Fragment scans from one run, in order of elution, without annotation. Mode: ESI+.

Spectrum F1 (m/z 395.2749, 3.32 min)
mz,intensity
395.2759,100
201.0450,62
219.0508,14
140.9895,8
195.0378,7
98.9446,5
232.9811,5
334.3279,3
159.0023,3
59.0608,2

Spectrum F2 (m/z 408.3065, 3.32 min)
mz,intensity
250.1793,100
221.1752,90
408.3067,54
362.3072,29
266.1715,27
81.0195,15
206.1543,13
178.1167,12
220.1682,10
192.1347,9
164.1025,9
149.0236,8
294.1630,8
249.2048,6

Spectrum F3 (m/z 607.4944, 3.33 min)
mz,intensity
607.4968,100
323.2230,76
341.2358,18
413.2575,14
465.2550,10
547.2808,10
547.2371,8
487.2210,6
503.2429,4
205.0521,4
217.0157,4
59.0629,4
581.2636,3
547.2227,3

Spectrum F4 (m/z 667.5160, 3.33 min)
mz,intensity
667.5174,100
323.2281,48
607.5043,44
309.2151,19
473.3553,9
88.0764,7
341.2336,6
383.2507,5
650.3445,4
327.2275,4
563.2842,3
324.2303,2
665.3230,2
607.3954,2

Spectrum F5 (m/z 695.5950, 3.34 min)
mz,intensity
351.3102,100
580.5428,73
217.0189,52
411.0518,35
635.4564,32
59.0642,22
411.0253,21
633.4001,15
501.4084,13
355.2086,12
501.3711,11
635.4847,10
635.3946,10
329.2364,9

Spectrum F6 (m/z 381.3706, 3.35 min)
mz,intensity
303.9745,100
363.3708,84
323.2278,80
321.0103,69
238.9990,59
260.9720,46
260.9515,41
381.3669,37
193.9464,36
217.0092,28
363.3159,24
85.0997,24
149.1353,23
284.2917,21

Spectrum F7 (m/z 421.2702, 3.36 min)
mz,intensity
169.0253,100
421.2697,88
113.0012,25
257.0036,22
338.9755,9
280.1710,6
300.9910,5
404.3449,4
274.9956,3
57.0703,3
85.1003,3

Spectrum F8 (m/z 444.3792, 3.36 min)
mz,intensity
444.3780,100
59.0633,79
324.2270,6
324.2428,3
323.2254,2
310.2120,2
384.2607,2
309.2152,2
100.1130,2
341.2412,2
384.2424,2

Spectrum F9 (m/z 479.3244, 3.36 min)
mz,intensity
479.3216,100
59.0631,28
314.9763,14
195.0375,11
421.3345,3
141.0660,3
461.3786,3
443.3773,3
443.2525,2
419.0634,2
323.2216,1
140.0692,1
307.2683,1
116.9618,1

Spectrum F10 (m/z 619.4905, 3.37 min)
mz,intensity
619.4872,100
339.2514,11
341.2149,1
617.5197,1
217.0215,1
337.2394,1
559.2877,1
195.0340,1

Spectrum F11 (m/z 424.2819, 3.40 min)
mz,intensity
323.2266,100
424.2784,96
239.1488,92
237.1471,82
407.3559,75
407.3338,62
389.3408,46
266.1616,40
239.1601,38
406.3112,25
89.0577,25
149.0348,19
383.2646,18
379.9425,18

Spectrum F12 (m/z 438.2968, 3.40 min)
mz,intensity
421.2679,100
169.0260,91
438.2986,19
113.0001,14
239.1520,10
421.3531,5
419.9181,4
253.2525,2

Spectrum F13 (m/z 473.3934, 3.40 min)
mz,intensity
88.0773,100
195.0365,94
279.0881,46
116.9732,18
237.0730,17
237.0878,13
88.0939,13
116.9647,9
458.3333,7
173.1341,7
309.2086,6
134.9799,6
327.0300,3

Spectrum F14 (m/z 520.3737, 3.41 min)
mz,intensity
520.3754,100
100.1118,29
184.0797,19
184.0705,14
485.4034,8
184.0893,8
460.0027,5
195.0361,5

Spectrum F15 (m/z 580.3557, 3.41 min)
mz,intensity
195.0366,100
580.3516,24
116.9678,11
100.1125,8
134.9800,3
545.4379,2
527.4925,2
520.2503,2

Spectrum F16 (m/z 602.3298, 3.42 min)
mz,intensity
408.3147,100
221.1784,60
217.0196,53
482.2160,41
266.1736,30
250.1771,21
543.3436,13
481.2263,12
81.0193,10
362.3214,7
222.1835,3

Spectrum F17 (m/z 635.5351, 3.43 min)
mz,intensity
635.5307,100
59.0625,21
355.2173,15
577.4577,10
373.2227,7
383.3183,5
195.0376,4
337.2037,3
617.9983,2
618.3878,2
617.4335,2
600.4144,2
575.2250,2
353.2677,2

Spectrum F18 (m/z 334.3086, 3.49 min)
mz,intensity
334.3063,100
317.2795,90
232.9819,70
317.2966,58
281.2509,57
97.1034,30
147.1163,21
81.0694,15
281.2728,11
69.0692,9
148.8876,6
73.9747,6
146.8741,4
119.0931,4

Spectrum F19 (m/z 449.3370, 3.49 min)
mz,intensity
59.0634,100
195.0358,34
59.0744,17
431.4143,13
254.0924,10

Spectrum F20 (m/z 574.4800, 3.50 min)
mz,intensity
557.4541,100
277.2139,21
514.2413,16
460.3488,11
279.2264,10
173.1367,8
279.2409,8
383.3072,7
365.2741,7
161.1251,7
195.0368,6
521.4127,6
521.4310,6
521.4578,6

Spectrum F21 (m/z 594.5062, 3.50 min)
mz,intensity
559.4692,100
577.4791,55
541.4612,24
594.5006,24
279.2331,20
405.3744,11
477.3941,11
417.3781,8
523.4540,7
435.3486,5
265.2161,5
391.3645,4
305.2468,4
431.4011,3

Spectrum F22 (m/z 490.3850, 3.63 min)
mz,intensity
490.3905,100
100.1109,59
455.3359,14
195.0410,10
473.2857,7
472.1933,7
454.3538,7
432.0980,7
83.0883,7
184.0742,7
238.0939,6
488.8259,5
370.9974,5
116.9673,4

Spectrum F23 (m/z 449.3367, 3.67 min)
mz,intensity
449.3389,100
59.0632,78
279.2324,19
195.0355,10
116.9686,5
431.3815,4
153.1259,4
297.2408,4
432.3636,4
261.2187,3
255.0123,3
238.9473,3
361.0313,3
255.0011,3

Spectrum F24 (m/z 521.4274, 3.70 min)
mz,intensity
521.4290,100
195.0366,56
463.3735,47
59.0634,36
100.1156,22
461.2675,17
104.1100,14
116.9641,12
128.9521,9
195.0299,8
184.0827,7
503.3167,6

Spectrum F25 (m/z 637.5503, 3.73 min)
mz,intensity
637.5556,100
581.2437,67
581.2596,40
59.0621,24
577.2379,20
577.3854,17
525.1817,16
195.0350,13
525.1614,12
337.0277,10
537.3290,8
393.0786,7
601.4044,6
579.4260,6

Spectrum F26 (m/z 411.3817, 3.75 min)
mz,intensity
217.0178,100
355.2260,14
149.0230,8
351.2628,7
293.0016,7
232.9835,7
150.0275,4
195.0337,4
394.2355,3
393.3622,2
351.0514,2
394.3538,2

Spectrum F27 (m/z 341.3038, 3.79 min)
mz,intensity
341.3039,100
247.0537,41
259.0932,28
322.9870,23
314.1206,23
165.0694,22
259.0711,18
152.0649,16
59.0620,13
215.0289,12
182.0719,12
158.9939,11
57.0709,10
91.0602,8

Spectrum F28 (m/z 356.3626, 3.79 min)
mz,intensity
59.0626,100
356.3580,61
249.1864,39
253.1420,27
161.0930,20
339.3473,16
339.3207,12
249.2085,10
88.0758,6
161.1033,5
69.0334,4
95.0841,2

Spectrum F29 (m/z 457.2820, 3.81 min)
mz,intensity
457.2841,100
401.2229,78
323.2264,65
314.9824,39
337.2428,37
396.9904,35
345.1636,27
232.9821,20
397.0078,17
397.2578,14
293.0030,12
397.2896,11
353.1060,8
440.2567,7

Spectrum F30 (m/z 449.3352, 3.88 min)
mz,intensity
59.0626,100
449.3292,50
195.0341,11
116.9689,6
207.0990,4
255.1792,2

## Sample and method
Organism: Homo sapiens
Time: baseline before first ECT
Method: QTOF positive mode
Treatment: electroconvulsive therapy
Clinical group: treatment-resistant depression
Material: blood plasma
Data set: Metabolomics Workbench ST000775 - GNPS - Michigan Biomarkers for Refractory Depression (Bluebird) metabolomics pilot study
